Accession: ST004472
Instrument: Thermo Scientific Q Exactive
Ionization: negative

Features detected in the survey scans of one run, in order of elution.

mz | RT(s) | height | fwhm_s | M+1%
457.153 | 141 | 2.5e5 | 4 | -
297.108 | 141 | 2.4e5 | 7 | -
337.167 | 141 | 2.1e5 | 2 | -
637.282 | 141 | 2.0e5 | 8 | -
350.175 | 141 | 1.8e5 | 5 | -
525.252 | 141 | 1.8e5 | 5 | -
325.311 | 141 | 1.8e5 | 4 | -
441.267 | 141 | 1.7e5 | 4 | -
287.202 | 141 | 1.2e5 | 4 | -
509.257 | 141 | 1.2e5 | 5 | -
650.278 | 141 | 1.2e5 | 6 | -
167.071 | 141 | 1.2e5 | 4 | -
315.136 | 141 | 1.1e5 | 3 | -
311.295 | 142 | 7.3e5 | 4 | 20
473.282 | 142 | 6.8e5 | 6 | -
273.185 | 142 | 6.6e5 | 5 | 22
335.151 | 142 | 4.6e5 | 6 | 51
635.503 | 142 | 3.2e5 | 3 | 41
335.295 | 142 | 2.2e5 | 5 | -
659.502 | 142 | 2.2e5 | 4 | -
169.087 | 142 | 2.1e5 | 5 | -
273.098 | 142 | 2.1e5 | 4 | -
96.960 | 142 | 1.9e5 | 6 | -
344.243 | 142 | 1.6e5 | 5 | -
354.301 | 142 | 1.5e5 | 3 | -
257.227 | 142 | 1.5e5 | 6 | -
634.283 | 142 | 1.2e5 | 2 | -
342.176 | 142 | 1.1e5 | 2 | -
785.496 | 142 | 1.1e5 | 3 | -
358.169 | 142 | 9.9e4 | 3 | -
288.609 | 142 | 8.1e5 | 5 | -
182.045 | 142 | 3.6e5 | 9 | -
356.267 | 142 | 3.0e5 | 5 | -
225.113 | 142 | 2.8e5 | 9 | -
317.249 | 142 | 2.7e5 | 7 | -
304.063 | 142 | 1.8e5 | 6 | -
316.632 | 142 | 1.7e5 | 11 | -
277.028 | 142 | 1.6e5 | 11 | -
323.295 | 142 | 1.5e5 | 4 | -
283.036 | 142 | 1.2e5 | 3 | -
553.319 | 142 | 1.0e5 | 2 | -
399.220 | 142 | 3.3e5 | 5 | -
333.270 | 142 | 2.3e5 | 5 | -
576.229 | 142 | 1.9e5 | 5 | -
299.259 | 142 | 1.5e5 | 4 | -
155.977 | 142 | 1.4e5 | 6 | -
425.236 | 142 | 1.3e5 | 3 | -
334.282 | 142 | 1.3e5 | 4 | -
350.215 | 142 | 1.2e5 | 4 | -
319.263 | 142 | 1.2e5 | 3 | -
315.232 | 143 | 8.1e5 | 5 | 25
633.488 | 143 | 7.6e5 | 4 | 53
611.504 | 143 | 7.3e5 | 4 | 44
605.456 | 143 | 5.6e5 | 3 | 45
321.171 | 143 | 3.0e5 | 5 | -
629.457 | 143 | 2.9e5 | 3 | 64
304.066 | 143 | 2.9e5 | 4 | 73
263.013 | 143 | 2.5e5 | 6 | -
199.097 | 143 | 2.5e5 | 5 | -
589.518 | 143 | 2.4e5 | 5 | -
474.285 | 143 | 2.4e5 | 6 | -
233.012 | 143 | 2.3e5 | 7 | -
271.145 | 143 | 1.6e5 | 4 | -
660.507 | 143 | 1.5e5 | 4 | -
324.180 | 143 | 1.4e5 | 4 | -
191.107 | 143 | 1.2e5 | 7 | -
339.289 | 143 | 1.1e5 | 3 | -
626.270 | 143 | 1.1e5 | 2 | -
271.191 | 143 | 1.1e5 | 4 | -
215.165 | 143 | 1.0e5 | 5 | -
480.278 | 143 | 8.4e5 | 6 | 34
343.285 | 143 | 7.2e5 | 4 | 30
567.536 | 143 | 6.1e5 | 4 | 43
341.269 | 143 | 5.2e5 | 5 | -
613.519 | 143 | 3.7e5 | 3 | 63
314.215 | 143 | 2.3e5 | 3 | -
348.159 | 143 | 2.2e5 | 4 | -
289.217 | 143 | 2.0e5 | 4 | -
370.169 | 143 | 1.2e5 | 5 | -
289.111 | 143 | 3.5e5 | 2 | -
468.120 | 143 | 2.7e5 | 7 | 55
304.408 | 143 | 2.2e5 | 3 | -
282.100 | 143 | 2.2e5 | 4 | -
80.965 | 143 | 2.1e5 | 8 | -
324.200 | 143 | 1.9e5 | 4 | -
594.221 | 143 | 1.9e5 | 9 | -
286.272 | 143 | 1.7e5 | 4 | -
343.167 | 143 | 1.4e5 | 2 | -
100.004 | 143 | 3.1e5 | 86 | -
296.267 | 143 | 2.8e5 | 5 | -
591.534 | 143 | 1.5e5 | 3 | -
291.233 | 143 | 1.4e5 | 3 | -
138.056 | 143 | 1.4e5 | 2 | -
107.050 | 143 | 1.2e5 | 3 | -
581.457 | 144 | 2.9e5 | 4 | -
444.163 | 144 | 2.4e5 | 4 | -
370.154 | 144 | 2.4e5 | 2 | -
446.326 | 144 | 2.0e5 | 4 | -
191.180 | 144 | 1.9e5 | 3 | -
801.491 | 144 | 1.7e5 | 5 | -
342.272 | 144 | 1.2e5 | 4 | -
540.507 | 144 | 6.5e5 | 4 | -
327.959 | 144 | 5.5e5 | 4 | -
610.491 | 144 | 3.6e5 | 5 | -
293.248 | 144 | 3.1e5 | 7 | -
249.185 | 144 | 2.6e5 | 6 | -
286.184 | 144 | 2.6e5 | 5 | -
487.342 | 144 | 2.3e5 | 6 | -
319.263 | 144 | 1.6e5 | 2 | -
375.220 | 144 | 5.2e5 | 5 | -
379.252 | 144 | 4.3e5 | 6 | -
256.107 | 144 | 4.3e5 | 5 | -
377.236 | 144 | 3.9e5 | 6 | -
256.370 | 144 | 3.5e5 | 4 | -
236.173 | 144 | 2.9e5 | 5 | -
258.241 | 144 | 2.5e5 | 4 | -
295.120 | 144 | 2.5e5 | 3 | -
189.165 | 144 | 1.9e5 | 3 | -
146.024 | 144 | 1.6e5 | 3 | -
283.412 | 145 | 8.3e5 | 6 | -
254.623 | 145 | 8.2e5 | 6 | 47
294.619 | 145 | 3.9e5 | 8 | -
239.108 | 145 | 3.4e5 | 3 | -
393.241 | 145 | 3.0e5 | 4 | -
271.228 | 145 | 2.7e5 | 5 | -
268.237 | 145 | 2.6e5 | 5 | -
381.058 | 145 | 2.5e5 | 5 | -
275.045 | 145 | 2.4e5 | 5 | -
301.382 | 145 | 2.1e5 | 6 | -
284.111 | 145 | 1.8e5 | 3 | -
303.606 | 145 | 1.8e5 | 4 | -
316.212 | 145 | 1.5e5 | 4 | -
525.487 | 145 | 1.2e5 | 3 | -
511.272 | 145 | 3.2e5 | 6 | -
557.456 | 145 | 2.5e5 | 3 | -
282.402 | 145 | 2.1e5 | 6 | -
457.331 | 145 | 1.9e5 | 3 | -
247.170 | 145 | 1.8e5 | 4 | -
211.134 | 145 | 1.3e5 | 1 | -
255.630 | 145 | 3.7e5 | 2 | -
339.253 | 145 | 3.1e5 | 5 | -
399.089 | 145 | 2.5e5 | 4 | -
533.456 | 145 | 2.3e5 | 2 | -
143.071 | 145 | 1.9e5 | 2 | -
529.282 | 145 | 1.8e5 | 3 | -
626.270 | 145 | 1.8e5 | 2 | -
270.077 | 145 | 1.7e5 | 5 | -
84.951 | 145 | 1.5e5 | 3 | -
296.118 | 145 | 1.4e5 | 3 | -
351.220 | 146 | 8.0e5 | 6 | -
309.170 | 146 | 3.1e5 | 5 | -
404.150 | 146 | 2.4e5 | 10 | -
265.217 | 146 | 2.1e5 | 4 | -
349.167 | 146 | 1.8e5 | 5 | -
335.169 | 146 | 1.6e5 | 4 | -
541.509 | 146 | 1.4e5 | 3 | -
201.149 | 146 | 1.4e5 | 5 | -
348.177 | 146 | 8.4e5 | 8 | -
275.201 | 146 | 4.3e5 | 5 | -
256.366 | 146 | 4.2e5 | 5 | -
251.201 | 146 | 3.5e5 | 5 | -
578.245 | 146 | 3.3e5 | 5 | 45
163.040 | 146 | 2.9e5 | 6 | -
272.168 | 146 | 2.3e5 | 4 | -
280.084 | 146 | 2.2e5 | 5 | -
375.256 | 146 | 1.5e5 | 3 | -
166.062 | 146 | 1.5e5 | 21 | -
340.136 | 146 | 1.5e5 | 4 | -
448.254 | 146 | 1.5e5 | 2 | -
185.118 | 146 | 1.2e5 | 3 | -
668.280 | 146 | 1.1e5 | 6 | -
246.007 | 146 | 2.3e5 | 8 | -
366.210 | 146 | 2.1e5 | 2 | -
509.456 | 146 | 1.9e5 | 3 | -
344.287 | 146 | 1.3e5 | 2 | -
82.954 | 146 | 3.3e5 | 14 | -
319.227 | 146 | 2.9e5 | 12 | -
171.102 | 146 | 2.9e5 | 6 | -
313.238 | 146 | 2.3e5 | 5 | -
237.185 | 146 | 2.0e5 | 5 | -
367.166 | 146 | 1.9e5 | 4 | -
251.013 | 146 | 1.8e5 | 7 | -
149.024 | 146 | 1.5e5 | 5 | -
125.035 | 146 | 1.4e5 | 1 | -
249.150 | 146 | 1.3e5 | 6 | -
348.159 | 146 | 1.2e5 | 4 | -
681.259 | 146 | 1.1e5 | 5 | -
357.149 | 147 | 6.2e5 | 5 | 28
289.617 | 147 | 5.1e5 | 6 | -
348.678 | 147 | 3.2e5 | 9 | -
299.076 | 147 | 3.0e5 | 5 | -
281.141 | 147 | 2.8e5 | 5 | -
130.087 | 147 | 2.6e5 | 20 | -
326.121 | 147 | 2.4e5 | 6 | -
239.201 | 147 | 2.2e5 | 4 | -
352.223 | 147 | 1.9e5 | 2 | -
374.139 | 147 | 1.7e5 | 13 | -
295.133 | 147 | 1.7e5 | 4 | -
220.146 | 147 | 1.6e5 | 3 | -
513.288 | 147 | 1.6e5 | 2 | -
623.303 | 147 | 1.5e5 | 2 | -
194.057 | 147 | 1.3e5 | 21 | -
546.318 | 147 | 1.3e5 | 6 | -
329.671 | 147 | 1.2e5 | 1 | -
393.267 | 147 | 1.2e5 | 5 | -
452.154 | 147 | 1.1e5 | 7 | -
311.258 | 147 | 1.1e5 | 4 | -
303.108 | 147 | 1.1e5 | 6 | -
640.249 | 147 | 1.0e5 | 3 | -
497.456 | 147 | 1.0e5 | 2 | -
485.326 | 147 | 2.0e5 | 6 | -
154.014 | 147 | 1.8e5 | 7 | -
595.272 | 147 | 1.4e5 | 3 | -
325.238 | 147 | 1.3e5 | 5 | -
281.124 | 147 | 1.2e5 | 2 | -
295.120 | 147 | 1.1e5 | 6 | -
271.145 | 147 | 1.1e5 | 3 | -
483.441 | 147 | 1.1e5 | 3 | -
343.227 | 147 | 7.5e5 | 6 | 29
236.105 | 147 | 5.0e5 | 4 | 26
289.623 | 147 | 2.2e5 | 3 | -
207.139 | 147 | 2.0e5 | 6 | -
248.080 | 148 | 1.4e5 | 3 | -
300.087 | 148 | 1.0e5 | 5 | -
223.170 | 148 | 8.2e5 | 5 | 16
356.171 | 148 | 4.3e5 | 5 | 20
291.124 | 148 | 3.5e5 | 5 | -
545.314 | 148 | 3.1e5 | 7 | -
399.184 | 148 | 1.7e5 | 4 | -
280.087 | 148 | 1.0e5 | 3 | -
225.186 | 148 | 2.1e5 | 6 | -
221.104 | 148 | 1.6e5 | 17 | -
501.215 | 148 | 1.1e5 | 5 | -
352.158 | 148 | 1.0e5 | 3 | -
258.153 | 149 | 7.1e5 | 5 | 17
221.154 | 149 | 4.9e5 | 5 | 11
301.238 | 149 | 1.2e5 | 3 | -
323.259 | 149 | 1.1e5 | 4 | -
205.123 | 149 | 1.1e5 | 5 | -
149.133 | 149 | 2.3e5 | 5 | -
552.299 | 149 | 1.6e5 | 4 | 46
187.134 | 149 | 1.1e5 | 7 | -
221.082 | 149 | 5.7e5 | 5 | 14
401.200 | 149 | 5.2e5 | 7 | 23
341.671 | 149 | 4.5e5 | 7 | -
451.150 | 149 | 3.0e5 | 8 | -
357.101 | 149 | 2.1e5 | 5 | -
314.582 | 149 | 1.9e5 | 5 | -
258.991 | 149 | 1.7e5 | 6 | -
193.123 | 150 | 7.5e5 | 5 | 14
328.664 | 150 | 5.0e5 | 11 | -
303.399 | 150 | 1.3e5 | 5 | -
255.360 | 150 | 3.9e5 | 6 | -
417.195 | 150 | 2.9e5 | 6 | 23
334.162 | 150 | 2.5e5 | 5 | 48
531.298 | 150 | 6.9e5 | 7 | 29
283.987 | 150 | 1.2e5 | 5 | -
173.118 | 150 | 1.2e5 | 9 | -
347.259 | 150 | 1.0e5 | 6 | -
273.091 | 151 | 1.2e5 | 4 | -
359.222 | 151 | 1.0e5 | 9 | -
315.196 | 151 | 6.4e5 | 6 | 23
387.238 | 151 | 3.6e5 | 5 | 22
209.097 | 151 | 1.2e5 | 4 | -
415.179 | 151 | 1.1e5 | 8 | -
327.154 | 152 | 3.8e5 | 6 | 49
419.190 | 152 | 1.0e5 | 4 | -
240.106 | 152 | 7.3e5 | 5 | 14
276.029 | 152 | 3.2e5 | 5 | -
197.154 | 152 | 2.0e5 | 9 | -
301.119 | 152 | 1.3e5 | 6 | -
340.161 | 152 | 1.1e5 | 5 | -
329.170 | 152 | 6.4e5 | 8 | 39
297.614 | 152 | 3.7e5 | 5 | 36
230.122 | 152 | 2.9e5 | 6 | -
317.212 | 152 | 2.4e5 | 9 | -
293.212 | 152 | 2.2e5 | 8 | -
363.165 | 152 | 2.0e5 | 6 | -
415.143 | 152 | 1.2e5 | 5 | -
595.243 | 152 | 1.1e5 | 5 | -
350.175 | 152 | 1.0e5 | 9 | -
142.051 | 152 | 1.0e5 | 5 | -
181.123 | 152 | 9.7e4 | 8 | -
183.139 | 153 | 9.8e4 | 14 | -
594.240 | 153 | 4.4e5 | 5 | -
263.130 | 153 | 3.7e5 | 8 | 35
329.086 | 153 | 2.3e5 | 5 | -
474.256 | 153 | 1.1e5 | 4 | -
415.321 | 154 | 3.1e5 | 5 | -
185.154 | 154 | 7.5e5 | 7 | 15
923.503 | 154 | 5.6e5 | 6 | -
799.008 | 154 | 3.3e5 | 8 | -
246.991 | 154 | 4.1e5 | 7 | -
255.197 | 154 | 2.7e5 | 6 | -
274.099 | 154 | 2.0e5 | 5 | -
257.175 | 154 | 1.6e5 | 6 | -
462.757 | 154 | 1.0e5 | 7 | -
264.138 | 155 | 1.9e5 | 5 | -
178.051 | 155 | 1.1e5 | 6 | -
461.750 | 155 | 8.2e5 | 6 | 39
372.160 | 155 | 2.2e5 | 7 | -
497.157 | 155 | 1.1e5 | 4 | -
331.191 | 156 | 1.2e5 | 10 | -
188.035 | 156 | 6.1e5 | 14 | -
295.228 | 156 | 4.9e5 | 10 | 22
167.107 | 156 | 1.2e5 | 9 | -
696.314 | 156 | 7.3e5 | 7 | 24
695.239 | 156 | 5.8e5 | 4 | 34
142.917 | 156 | 5.1e5 | 10 | -
216.106 | 156 | 5.0e5 | 5 | 14
347.115 | 156 | 2.6e5 | 5 | 39
924.507 | 156 | 2.5e5 | 7 | 47
169.123 | 156 | 2.0e5 | 8 | -
222.091 | 156 | 1.6e5 | 8 | -
264.160 | 156 | 1.5e5 | 7 | -
356.157 | 156 | 1.3e5 | 11 | -
499.155 | 156 | 1.3e5 | 3 | -
473.327 | 156 | 1.0e5 | 6 | -
264.640 | 156 | 9.8e4 | 4 | -
343.149 | 157 | 5.2e5 | 7 | 41
209.154 | 157 | 2.3e5 | 5 | -
241.181 | 157 | 1.8e5 | 5 | -
309.243 | 157 | 1.6e5 | 5 | -
259.074 | 157 | 1.5e5 | 3 | -
469.226 | 157 | 1.1e5 | 6 | -
390.239 | 157 | 1.1e5 | 6 | -
282.096 | 157 | 1.5e5 | 5 | -
361.238 | 157 | 1.2e5 | 8 | -
240.064 | 157 | 1.1e5 | 5 | -
518.287 | 157 | 1.1e5 | 8 | -
253.144 | 157 | 5.6e5 | 5 | -
281.118 | 157 | 1.2e5 | 4 | -
531.272 | 158 | 8.7e5 | 7 | 29
557.280 | 158 | 3.7e5 | 7 | -
250.145 | 158 | 2.2e5 | 8 | -
351.164 | 158 | 1.4e5 | 6 | -
558.291 | 158 | 1.1e5 | 5 | -
263.165 | 158 | 1.1e5 | 8 | -
501.321 | 158 | 1.0e5 | 5 | -
258.116 | 158 | 1.0e5 | 9 | -
153.092 | 158 | 6.0e5 | 4 | 10
115.920 | 158 | 4.9e5 | 27 | -
443.247 | 158 | 4.2e5 | 5 | 31
311.222 | 158 | 3.6e5 | 8 | -
225.062 | 158 | 2.4e5 | 7 | -
365.117 | 158 | 2.3e5 | 5 | 28
429.337 | 158 | 2.0e5 | 4 | -
402.020 | 158 | 1.9e5 | 8 | -
335.222 | 158 | 1.6e5 | 12 | -
387.097 | 158 | 1.4e5 | 7 | -
166.040 | 159 | 5.9e5 | 7 | -
283.079 | 159 | 5.5e5 | 6 | 21
164.035 | 159 | 2.2e5 | 7 | -
333.207 | 159 | 1.3e5 | 9 | -
127.003 | 159 | 4.0e5 | 7 | -
333.149 | 159 | 1.1e5 | 7 | -
83.014 | 159 | 3.4e5 | 7 | -
236.093 | 159 | 1.3e5 | 4 | -
333.091 | 160 | 5.2e5 | 5 | 18
529.256 | 160 | 5.1e5 | 8 | -
336.661 | 160 | 3.2e5 | 8 | -
327.174 | 160 | 2.3e5 | 5 | 28
219.175 | 160 | 2.2e5 | 7 | -
323.144 | 160 | 1.4e5 | 4 | -
226.144 | 160 | 1.0e5 | 5 | -
265.180 | 160 | 3.6e5 | 6 | 17
345.185 | 160 | 3.0e5 | 7 | -
227.165 | 160 | 2.1e5 | 8 | -
396.348 | 160 | 1.5e5 | 5 | -
745.283 | 160 | 1.4e5 | 8 | -
554.314 | 160 | 7.2e5 | 11 | -
361.180 | 160 | 3.4e5 | 4 | -
119.050 | 160 | 3.4e5 | 7 | -
403.191 | 160 | 3.4e5 | 7 | 33
192.049 | 160 | 3.2e5 | 5 | -
349.668 | 160 | 9.8e4 | 3 | -
357.149 | 160 | 5.1e5 | 9 | 28
389.175 | 160 | 2.6e5 | 5 | -
345.149 | 160 | 2.5e5 | 10 | -
88.004 | 160 | 1.5e5 | 7 | -
473.042 | 160 | 1.4e5 | 5 | -
367.171 | 160 | 1.0e5 | 4 | -
140.919 | 161 | 5.0e5 | 9 | -
163.076 | 161 | 4.3e5 | 4 | -
283.191 | 161 | 1.5e5 | 10 | -
229.144 | 161 | 1.1e5 | 7 | -
239.165 | 161 | 1.0e5 | 13 | -
180.842 | 161 | 2.8e5 | 10 | -
223.076 | 161 | 1.9e5 | 6 | -
215.092 | 161 | 1.3e5 | 8 | -
269.610 | 161 | 4.4e5 | 4 | 33
510.252 | 161 | 3.8e5 | 5 | 31
145.087 | 161 | 3.0e5 | 4 | -
178.844 | 161 | 2.8e5 | 10 | -
360.169 | 161 | 1.9e5 | 6 | -
74.990 | 161 | 1.4e5 | 6 | -
173.045 | 161 | 1.2e5 | 5 | -
346.189 | 161 | 1.1e5 | 5 | -
145.050 | 161 | 1.1e5 | 6 | -
173.118 | 161 | 1.1e5 | 6 | -
